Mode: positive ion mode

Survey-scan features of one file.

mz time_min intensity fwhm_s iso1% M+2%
255.000 1.11 3.9e3 6 - -
165.047 1.11 4.0e3 50 17 -
189.007 1.11 3.9e3 3 - -
279.907 1.12 2.4e3 6 - -
272.936 1.15 3.7e3 3 - -
241.995 1.15 2.5e3 10 - -
325.919 1.16 3.1e3 58 - -
255.000 1.17 4.1e3 2 - -
265.086 1.17 2.9e3 4 - -
282.907 1.17 2.7e3 6 - -
230.889 1.17 2.8e3 47 - -
272.933 1.18 3.9e3 3 - -
216.083 1.18 2.5e3 3 - -
216.086 1.19 2.9e3 6 - -
241.156 1.19 2.3e3 19 - -
257.975 1.20 1.2e4 4 - -
280.092 1.20 3.1e3 7 - -
279.910 1.20 2.7e3 3 - -
357.080 1.21 3.5e3 36 - -
218.977 1.22 2.3e3 2 - -
139.987 1.22 3.8e3 57 - -
195.962 1.23 5.2e3 53 - -
241.999 1.23 2.5e3 3 - -
271.920 1.24 2.6e3 3 - -
282.903 1.25 2.6e3 5 - -
257.979 1.25 1.2e4 24 - -
275.987 1.26 2.9e3 12 - -
158.961 1.27 5.5e3 25 - -
290.086 1.27 1.2e4 4 11 -
257.975 1.28 1.2e4 2 - -
239.966 1.29 4.2e3 7 - -
348.069 1.30 1.4e4 6 - -
236.992 1.30 3.3e3 4 - -
272.933 1.31 4.0e3 5 - -
218.148 1.32 1.1e4 3 - -
249.052 1.33 2.4e3 3 - -
220.169 1.34 2.8e3 18 - -
218.977 1.36 2.6e3 5 - -
110.008 1.38 1.5e4 77 - -
257.979 1.38 1.3e4 13 - -
274.965 1.38 4.7e3 22 - -
239.969 1.38 4.1e3 3 - -
272.936 1.39 4.3e3 12 - -
263.928 1.39 2.9e3 29 - -
216.089 1.39 2.5e3 3 - -
216.086 1.39 2.8e3 10 16 -
259.974 1.39 2.4e3 3 - -
308.955 1.40 3.2e3 23 - -
282.903 1.40 2.6e3 2 - -
218.974 1.40 2.5e3 8 - -
271.916 1.41 2.6e3 6 - -
254.997 1.42 3.9e3 3 - -
186.049 1.42 3.0e3 5 - -
258.130 1.45 4.0e3 11 12 -
279.096 1.45 5.2e3 2 - -
322.054 1.47 3.6e3 7 - -
293.072 1.48 4.2e3 4 11 -
254.997 1.48 3.3e3 2 - -
216.083 1.48 2.5e3 2 - -
306.081 1.49 1.2e4 7 - -
284.099 1.49 7.2e3 6 - -
309.043 1.49 6.8e3 8 10 -
412.077 1.49 1.1e4 6 27 -
388.041 1.49 3.4e3 6 - -
308.046 1.50 1.0e4 8 - -
574.162 1.50 6.8e3 4 23 -
559.392 1.50 5.9e3 3 - -
229.152 1.50 4.5e3 7 18 -
638.109 1.50 3.3e3 3 - -
396.099 1.50 3.1e3 6 30 21
205.021 1.50 3.1e3 6 - -
159.027 1.50 1.3e4 8 - -
429.068 1.50 8.6e3 5 15 4
119.035 1.50 6.8e3 6 - -
269.086 1.50 6.6e3 7 - -
193.003 1.50 6.1e3 7 - -
482.997 1.50 6.0e3 6 21 -
237.989 1.50 4.4e3 7 - -
370.030 1.50 4.0e3 6 - -
154.021 1.50 4.0e3 6 16 -
621.122 1.50 3.4e3 4 39 -
337.063 1.50 2.9e3 6 27 -
369.012 1.50 2.7e3 7 - -
371.051 1.51 1.0e4 6 - -
77.040 1.52 1.3e4 1 - -
198.941 1.52 1.2e4 1 - -
285.103 1.52 1.1e4 1 - -
318.878 1.52 1.0e4 2 - -
88.023 1.52 8.9e3 1 - -
280.097 1.52 8.0e3 1 - -
100.113 1.52 7.0e3 1 - -
220.875 1.52 6.7e3 2 - -
231.910 1.52 6.3e3 4 - -
368.846 1.52 6.0e3 2 - -
428.003 1.52 4.5e3 2 - -
467.023 1.52 4.3e3 4 14 -
288.062 1.52 3.2e3 1 - -
216.951 1.52 3.0e3 8 - -
86.096 1.52 2.7e3 3 - -
257.979 1.55 1.3e4 1 - -
279.910 1.55 2.7e3 5 - -
215.092 1.55 6.8e3 134 - -
282.903 1.56 2.3e3 2 - -
257.975 1.57 1.2e4 1 - -
231.907 1.57 4.0e3 9 - -
216.086 1.57 2.5e3 5 - -
254.997 1.57 3.9e3 3 - -
111.010 1.57 2.4e3 77 - -
255.000 1.58 4.3e3 4 - -
239.966 1.59 3.8e3 6 - -
220.169 1.60 2.6e3 6 - -
282.903 1.62 2.6e3 6 - -
216.089 1.63 2.4e3 3 - -
257.975 1.66 1.3e4 4 - -
272.936 1.66 3.9e3 3 - -
279.910 1.66 2.8e3 3 - -
289.926 1.66 6.4e3 61 - -
263.928 1.66 3.2e3 23 - -
241.995 1.66 2.5e3 2 - -
185.559 1.67 4.1e3 65 - -
216.083 1.67 2.7e3 5 - -
189.053 1.67 2.6e3 12 - -
357.076 1.68 3.8e3 40 - -
275.987 1.69 3.3e3 8 - -
218.974 1.69 2.6e3 18 - -
160.987 1.70 1.7e4 184 - -
204.045 1.70 4.3e3 51 - -
291.964 1.70 3.9e3 53 - -
308.955 1.70 3.8e3 20 - -
338.948 1.70 3.9e3 49 26 -
254.997 1.71 5.3e3 11 - -
190.004 1.71 2.8e3 53 - -
130.017 1.71 4.1e3 91 - -
188.058 1.71 2.9e3 52 - -
162.008 1.72 6.3e3 73 - -
218.977 1.72 2.4e3 2 - -
220.023 1.72 1.4e4 52 - -
239.969 1.72 4.2e3 6 - -
258.979 1.72 3.0e3 53 - -
257.979 1.74 1.5e4 7 - -
171.993 1.74 4.0e3 87 - -
147.989 1.74 3.3e3 61 - -
290.086 1.74 2.8e3 5 - -
187.056 1.74 1.4e4 53 - -
79.018 1.74 1.2e4 54 - -
185.559 1.74 4.2e3 12 - -
231.907 1.74 4.1e3 17 - -
290.944 1.75 1.3e4 52 - -
274.965 1.75 5.1e3 25 - -
108.536 1.75 5.1e3 50 - -
220.166 1.75 2.6e3 11 - -
118.122 1.75 9.7e3 50 - -
282.903 1.75 2.8e3 3 - -
279.907 1.75 2.4e3 3 - -
262.166 1.78 4.5e3 3 - -
247.167 1.78 3.7e3 12 - -
216.083 1.78 2.4e3 4 - -
275.073 1.78 1.0e4 3 - -
293.073 1.78 7.9e3 4 - -
262.163 1.78 4.6e3 3 - -
250.080 1.78 4.3e3 9 11 -
200.996 1.78 2.8e3 78 - -
272.021 1.79 2.6e3 2 - -
920.273 1.79 5.4e3 3 74 -
258.133 1.80 3.7e3 6 - -
453.122 1.80 9.1e3 3 17 -
431.141 1.80 8.5e3 3 13 -
350.662 1.80 3.1e3 2 35 -
515.091 1.80 3.0e3 3 27 -
469.098 1.80 2.6e3 3 - -
236.073 1.81 1.3e4 1 - -
362.087 1.81 4.2e3 2 13 -
266.053 1.81 3.1e3 5 - -
297.106 1.83 6.2e3 3 - -
272.936 1.83 4.3e3 3 - -
246.206 1.83 3.7e3 3 - -
282.907 1.84 2.8e3 13 - -
325.915 1.84 2.4e3 11 - -
192.066 1.85 1.8e4 3 12 -
257.979 1.85 1.4e4 3 - -
209.092 1.85 9.7e3 3 - -
146.059 1.85 9.2e3 3 - -
174.054 1.85 3.8e3 2 - -
603.259 1.85 2.5e3 3 35 -
321.108 1.85 2.4e3 3 35 -
173.930 1.86 2.4e3 77 - -
275.987 1.86 2.4e3 5 - -
397.016 1.87 2.5e3 2 - -
346.033 1.87 1.2e4 2 - -
355.037 1.87 9.4e3 2 22 -
327.059 1.87 9.1e3 2 24 -
630.082 1.87 8.9e3 2 21 -
542.067 1.87 8.4e3 2 17 -
653.111 1.87 6.7e3 2 - -
112.050 1.87 6.1e3 3 - -
668.031 1.87 4.1e3 2 - -
268.100 1.87 4.0e3 2 - -
478.110 1.87 3.2e3 2 - -
278.071 1.87 3.0e3 2 - -
338.049 1.87 2.7e3 2 33 -
152.056 1.88 1.2e4 3 - -
236.070 1.88 8.7e3 3 - -
354.029 1.88 4.8e3 2 28 -
388.008 1.88 3.1e3 2 34 -
334.517 1.88 2.5e3 3 - -
257.975 1.88 1.1e4 2 - -
167.012 1.88 9.3e3 52 - -
669.106 1.88 4.3e3 2 - -
146.029 1.88 2.7e3 26 - -
247.167 1.89 3.6e3 4 - -
252.110 1.89 3.4e3 4 - -
992.296 1.89 2.5e3 4 90 -
153.040 1.89 2.4e3 2 - -
479.580 1.89 7.0e3 2 44 -
498.555 1.89 4.0e3 2 52 -
124.086 1.89 3.2e3 19 - -
485.283 1.89 2.5e3 2 - -
254.161 1.90 2.5e3 2 - -
310.176 1.90 1.0e4 6 16 -
263.071 1.91 1.7e4 4 13 -
245.058 1.91 5.9e3 3 - -
352.001 1.91 4.1e3 3 - -
654.095 1.91 3.9e3 2 - -
120.336 1.91 1.8e4 1 - -
267.029 1.91 1.4e4 3 - -
333.990 1.91 1.4e4 3 13 -
102.046 1.91 1.2e4 2 - -
91.054 1.91 1.2e4 2 8 -
131.050 1.91 9.6e3 1 - -
119.071 1.91 9.0e3 2 - -
204.034 1.91 9.0e3 2 - -
302.001 1.91 7.8e3 2 - -
572.138 1.91 7.2e3 2 - -
453.064 1.91 7.0e3 2 18 -
234.059 1.91 6.6e3 3 22 -
77.038 1.91 6.0e3 2 - -
210.050 1.91 3.3e3 3 - -
286.574 1.91 3.2e3 1 - -
117.057 1.91 3.0e3 2 - -
377.051 1.91 2.9e3 3 29 -
393.030 1.91 2.9e3 3 - -
534.188 1.91 2.8e3 1 - -
174.016 1.91 2.6e3 2 - -
467.080 1.91 2.4e3 2 - -
336.023 1.91 2.4e3 2 - -
107.048 1.91 2.3e3 2 - -
272.021 1.92 4.6e3 3 - -
339.068 1.92 3.2e3 28 - -
393.026 1.92 2.9e3 2 - -
491.586 1.92 2.7e3 3 30 -
93.070 1.92 6.0e3 3 11 -
550.119 1.92 3.9e3 2 20 -
439.596 1.92 2.8e3 2 - -
372.100 1.93 6.7e3 2 14 -
573.143 1.93 5.2e3 2 21 -
589.138 1.93 2.7e3 1 32 -
306.050 1.93 5.8e3 2 20 -
462.102 1.93 3.7e3 2 - -
336.069 1.94 8.9e3 2 - -
440.089 1.94 3.4e3 2 34 -
440.094 1.94 3.0e3 2 39 -
236.986 1.95 2.9e3 2 - -
401.214 1.96 3.7e3 2 25 -
271.916 1.96 2.9e3 3 - -
262.083 1.96 4.5e3 2 - -
218.974 1.96 2.5e3 5 - -
240.102 1.97 1.3e4 2 18 -
136.062 1.97 1.1e4 3 - -
526.184 1.97 4.1e3 3 23 -
258.130 1.97 3.8e3 16 - -
282.569 1.97 3.4e3 3 - -
255.605 1.97 2.8e3 3 - -
574.129 1.98 7.6e3 2 - -
306.542 1.98 3.5e3 2 - -
299.082 1.98 3.0e3 2 - -
510.219 1.98 2.8e3 2 - -
305.085 1.98 4.3e3 2 - -
275.987 1.98 2.4e3 8 - -
509.220 1.99 3.8e3 3 - -
328.698 1.99 3.4e3 2 - -
534.216 1.99 5.5e3 2 54 -
523.227 1.99 3.8e3 2 48 -
236.989 2.00 3.1e3 2 - -
204.045 2.01 3.3e3 45 - -
365.206 2.01 3.0e3 2 - -
416.215 2.02 1.4e4 2 - -
194.153 2.02 1.1e4 88 - -
318.880 2.02 1.0e4 1 - -
88.023 2.02 8.7e3 1 - -
350.836 2.02 6.6e3 3 - -
77.038 2.02 6.6e3 1 - -
491.827 2.02 5.3e3 2 - -
101.949 2.02 3.9e3 6 - -
458.855 2.02 3.2e3 3 - -
428.001 2.02 3.0e3 2 - -
274.091 2.02 2.6e3 2 - -
185.022 2.02 1.5e4 84 - -
182.985 2.02 3.2e3 149 - -
325.919 2.03 2.4e3 21 - -
236.073 2.04 6.1e3 8 - -
282.903 2.04 3.0e3 3 - -
326.145 2.05 3.4e3 2 - -
348.102 2.05 2.6e3 2 - -
255.598 2.06 4.4e3 3 - -
257.979 2.06 1.2e4 4 - -
247.128 2.06 9.5e3 3 - -
473.242 2.06 4.0e3 2 - -
236.986 2.06 2.9e3 2 - -
201.123 2.06 2.4e3 3 - -
342.089 2.07 3.0e3 2 - -
118.122 2.08 7.2e3 23 - -
279.092 2.08 6.4e3 61 - -
370.208 2.08 2.9e3 2 45 -
291.964 2.08 2.6e3 36 - -
318.166 2.09 2.9e3 2 26 -
255.003 2.09 2.4e3 4 - -
241.995 2.09 2.8e3 15 - -
255.000 2.09 2.5e3 3 - -
403.717 2.10 4.0e3 2 42 -
277.018 2.10 2.7e3 2 - -
181.072 2.11 5.3e3 2 - -
195.121 2.11 7.8e3 2 - -
233.077 2.11 5.1e3 3 - -
271.916 2.11 3.7e3 10 - -
317.102 2.11 2.6e3 2 - -
299.092 2.11 2.6e3 2 - -
150.050 2.11 2.3e3 2 - -
201.129 2.12 2.6e3 3 - -
400.231 2.14 2.6e3 2 31 -
406.096 2.14 2.4e3 2 - -
216.083 2.14 2.3e3 3 - -
252.071 2.15 1.3e4 2 - -
220.023 2.15 7.4e3 28 - -
70.012 2.16 5.7e3 117 - -
424.194 2.16 5.6e3 2 49 -
201.123 2.16 4.5e3 2 - -
218.974 2.16 2.7e3 9 - -
431.535 2.17 3.6e3 3 67 -
301.132 2.19 4.5e3 2 - -
510.716 2.19 2.9e3 2 53 -
408.883 2.19 6.3e3 2 65 -
207.110 2.20 8.1e3 2 11 -
201.043 2.20 4.8e3 2 - -
257.979 2.21 1.2e4 9 - -
432.705 2.21 2.7e3 3 50 -
315.467 2.22 1.9e4 2 - -
270.090 2.22 1.6e4 2 - -
224.097 2.22 7.9e3 3 - -
176.048 2.22 6.5e3 2 - -
102.037 2.22 4.1e3 2 - -
403.550 2.22 3.7e3 2 - -
337.131 2.23 1.8e4 3 14 -
228.100 2.23 6.0e3 2 - -
191.117 2.23 3.6e3 2 - -
124.077 2.23 3.5e3 2 - -
241.995 2.23 2.8e3 8 - -
200.995 2.23 2.5e3 21 - -
297.171 2.23 2.3e3 2 31 -
365.212 2.23 3.8e3 2 - -
561.283 2.23 2.6e3 3 37 -
485.359 2.24 1.4e4 2 27 -
243.181 2.24 5.7e3 3 - -
600.801 2.24 3.6e3 2 - -
600.546 2.24 2.5e3 2 97 -
275.987 2.24 2.4e3 11 - -
302.196 2.25 1.7e4 2 15 -
239.966 2.25 8.1e3 11 - -
202.013 2.25 6.9e3 119 - -
621.760 2.25 5.6e3 2 61 -
588.787 2.25 5.3e3 2 58 -
139.018 2.26 1.4e4 181 - -
236.073 2.26 4.5e3 16 - -
282.907 2.27 3.3e3 6 - -
391.228 2.27 3.3e3 2 64 -
270.188 2.27 2.6e3 2 - -
257.975 2.28 1.2e4 3 - -
326.097 2.28 5.4e3 2 67 -
433.168 2.28 4.1e3 2 - -
320.081 2.28 3.1e3 2 - -
304.114 2.28 2.6e3 2 - -
340.147 2.28 2.5e3 2 36 -
181.072 2.28 1.5e4 2 - -
434.903 2.28 3.3e3 2 61 -
331.144 2.29 2.6e3 2 - -
271.916 2.29 3.8e3 14 - -
129.979 2.29 3.1e3 4 - -
544.290 2.29 2.4e3 2 - -
239.145 2.30 9.0e3 3 - -
277.107 2.30 2.6e3 3 - -
239.149 2.30 9.5e3 2 13 -
360.019 2.30 5.3e3 5 12 45
201.110 2.30 5.2e3 2 - -
282.903 2.30 3.2e3 3 - -
543.806 2.30 2.3e3 3 - -
136.062 2.31 1.1e4 5 7 -
320.078 2.31 4.0e3 5 - -
571.060 2.31 3.7e3 2 35 -
544.057 2.31 3.2e3 2 40 -
230.141 2.31 5.0e3 4 - -
494.011 2.31 3.8e3 2 50 -
